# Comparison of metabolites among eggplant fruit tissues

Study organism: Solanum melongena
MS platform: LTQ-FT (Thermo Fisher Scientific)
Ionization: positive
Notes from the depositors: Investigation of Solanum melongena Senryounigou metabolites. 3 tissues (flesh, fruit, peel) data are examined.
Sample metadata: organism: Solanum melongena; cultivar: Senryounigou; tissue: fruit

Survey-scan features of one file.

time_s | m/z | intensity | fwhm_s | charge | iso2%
1312 | 1119.638 | 9.9e2 | 28 | - | -
1312 | 378.055 | 6.3e2 | 25 | - | -
1315 | 378.021 | 2.0e3 | 156 | - | -
1315 | 1102.749 | 1.7e3 | 91 | - | -
1315 | 378.044 | 1.5e3 | 22 | - | -
1315 | 117.589 | 7.3e2 | 13 | - | -
1318 | 446.145 | 2.1e3 | 10 | - | -
1318 | 611.287 | 1.5e3 | 50 | - | -
1318 | 379.031 | 7.5e2 | 30 | - | -
1318 | 559.352 | 7.0e2 | 15 | - | -
1320 | 568.325 | 2.8e3 | 12 | - | -
1325 | 810.461 | 1.9e3 | 138 | - | -
1325 | 188.017 | 1.0e3 | 65 | - | -
1327 | 442.232 | 3.1e3 | 8 | - | -
1329 | 391.284 | 3.1e3 | 99 | - | -
1329 | 249.206 | 1.6e3 | 30 | - | -
1329 | 885.709 | 1.3e3 | 8 | - | -
1331 | 376.019 | 2.0e3 | 10 | - | -
1331 | 405.197 | 1.5e3 | 106 | - | -
1331 | 1119.775 | 1.4e3 | 25 | - | -
1333 | 1101.535 | 1.5e3 | 28 | - | -
1333 | 1139.741 | 1.0e3 | 14 | - | -
1338 | 378.016 | 2.1e3 | 48 | - | -
1338 | 376.019 | 1.8e3 | 10 | - | -
1340 | 304.635 | 1.5e3 | 60 | - | -
1340 | 1141.659 | 1.1e3 | 12 | - | -
1343 | 378.025 | 2.8e3 | 294 | - | -
1343 | 378.029 | 1.5e3 | 124 | - | -
1345 | 1101.574 | 1.6e3 | 20 | - | -
1348 | 1082.495 | 2.6e3 | 12 | - | -
1350 | 609.267 | 1.9e3 | 68 | - | -
1351 | 1124.682 | 2.9e3 | 86 | - | -
1351 | 377.041 | 2.2e3 | 65 | - | -
1351 | 609.229 | 1.9e3 | 73 | - | -
1351 | 810.961 | 1.9e3 | 28 | - | -
1351 | 1102.541 | 1.3e3 | 45 | - | -
1353 | 304.640 | 3.1e3 | 11 | - | -
1353 | 289.479 | 3.1e3 | 7 | - | -
1355 | 266.233 | 2.4e3 | 37 | - | -
1355 | 868.706 | 1.2e3 | 11 | - | -
